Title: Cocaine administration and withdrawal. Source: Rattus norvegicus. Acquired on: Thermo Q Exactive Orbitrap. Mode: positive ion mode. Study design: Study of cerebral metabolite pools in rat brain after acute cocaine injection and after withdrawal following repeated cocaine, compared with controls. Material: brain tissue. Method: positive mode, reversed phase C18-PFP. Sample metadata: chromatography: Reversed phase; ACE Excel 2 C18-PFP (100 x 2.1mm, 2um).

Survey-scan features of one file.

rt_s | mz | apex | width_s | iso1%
30 | 154.7 | 9.0e4 | 4 | -
33 | 574.2 | 3.5e4 | 3 | -
33 | 539.9 | 3.5e4 | 2 | -
33 | 511.9 | 3.0e4 | 3 | -
33 | 425.2 | 2.5e4 | 3 | -
33 | 402.5 | 8.7e4 | 3 | -
33 | 308.3 | 6.5e4 | 4 | -
33 | 515.9 | 4.9e4 | 5 | -
33 | 231.0 | 4.6e4 | 4 | -
33 | 470.6 | 3.6e4 | 3 | -
33 | 591.7 | 3.3e4 | 2 | -
33 | 560.1 | 3.1e4 | 6 | -
33 | 588.3 | 2.8e4 | 5 | -
33 | 518.5 | 2.8e4 | 2 | -
33 | 545.5 | 2.5e4 | 4 | -
33 | 194.8 | 8.5e4 | 4 | -
33 | 416.7 | 7.6e4 | 3 | -
33 | 248.0 | 6.0e4 | 4 | -
33 | 415.7 | 5.9e4 | 3 | -
33 | 513.9 | 5.1e4 | 5 | -
33 | 514.9 | 4.9e4 | 3 | -
33 | 320.7 | 4.4e4 | 2 | -
33 | 473.9 | 4.3e4 | 4 | -
33 | 444.5 | 4.1e4 | 2 | -
33 | 430.6 | 4.1e4 | 4 | -
33 | 453.2 | 3.6e4 | 3 | -
33 | 332.8 | 3.6e4 | 4 | -
33 | 256.1 | 3.4e4 | 3 | -
33 | 471.3 | 3.3e4 | 2 | -
33 | 423.2 | 3.2e4 | 2 | -
33 | 348.2 | 3.1e4 | 3 | -
33 | 517.3 | 2.9e4 | 3 | -
33 | 620.2 | 2.7e4 | 3 | -
33 | 858.2 | 2.7e4 | 4 | -
33 | 871.7 | 2.6e4 | 4 | -
33 | 742.9 | 2.6e4 | 4 | -
33 | 552.7 | 2.6e4 | 4 | -
33 | 641.3 | 2.6e4 | 2 | -
33 | 635.9 | 2.5e4 | 2 | -
33 | 448.9 | 2.5e4 | 2 | -
34 | 248.9 | 9.5e4 | 4 | -
34 | 251.1 | 9.0e4 | 4 | 22
34 | 401.8 | 8.9e4 | 2 | -
34 | 304.0 | 7.0e4 | 2 | -
34 | 184.2 | 4.6e4 | 5 | -
34 | 286.7 | 4.5e4 | 4 | -
34 | 249.9 | 4.4e4 | 3 | -
34 | 255.0 | 4.4e4 | 4 | -
34 | 511.1 | 4.1e4 | 3 | -
34 | 437.4 | 4.0e4 | 3 | -
34 | 518.0 | 3.9e4 | 3 | 55
34 | 657.6 | 3.9e4 | 7 | -
34 | 615.2 | 3.7e4 | 2 | -
34 | 254.1 | 3.7e4 | 3 | -
34 | 607.5 | 3.6e4 | 2 | -
34 | 433.2 | 3.6e4 | 3 | -
34 | 525.1 | 3.3e4 | 3 | -
34 | 770.6 | 3.3e4 | 2 | -
34 | 467.7 | 3.2e4 | 2 | -
34 | 431.2 | 3.2e4 | 3 | -
34 | 481.0 | 3.2e4 | 3 | -
34 | 438.5 | 3.1e4 | 3 | -
34 | 477.4 | 3.1e4 | 4 | -
34 | 460.7 | 3.0e4 | 3 | -
34 | 509.5 | 3.0e4 | 2 | -
34 | 711.5 | 2.9e4 | 2 | -
34 | 266.7 | 2.9e4 | 3 | -
34 | 521.4 | 2.8e4 | 3 | -
34 | 487.3 | 2.7e4 | 4 | -
34 | 471.7 | 2.7e4 | 4 | -
34 | 562.4 | 2.7e4 | 3 | -
34 | 333.7 | 2.7e4 | 3 | -
34 | 601.1 | 2.6e4 | 6 | -
34 | 462.3 | 2.6e4 | 5 | -
34 | 765.4 | 2.5e4 | 2 | -
34 | 501.0 | 2.5e4 | 4 | -
34 | 262.7 | 6.7e4 | 3 | -
34 | 161.1 | 6.6e4 | 5 | -
34 | 429.7 | 5.2e4 | 5 | -
34 | 332.4 | 4.6e4 | 3 | -
34 | 422.5 | 4.2e4 | 3 | -
34 | 474.4 | 4.0e4 | 2 | -
34 | 758.0 | 3.6e4 | 3 | -
34 | 527.1 | 3.5e4 | 3 | -
34 | 593.2 | 3.0e4 | 3 | -
34 | 468.7 | 3.0e4 | 3 | -
34 | 736.3 | 2.9e4 | 3 | -
34 | 507.9 | 2.8e4 | 2 | -
34 | 381.8 | 2.8e4 | 2 | -
34 | 307.7 | 2.8e4 | 3 | -
34 | 924.8 | 2.7e4 | 5 | -
34 | 704.1 | 2.7e4 | 3 | -
34 | 523.2 | 2.6e4 | 4 | -
34 | 642.3 | 2.6e4 | 2 | -
35 | 400.1 | 6.7e4 | 2 | -
35 | 265.2 | 6.2e4 | 3 | -
35 | 305.7 | 5.6e4 | 3 | -
35 | 306.6 | 5.4e4 | 4 | -
35 | 585.1 | 5.1e4 | 3 | -
35 | 544.3 | 4.6e4 | 3 | -
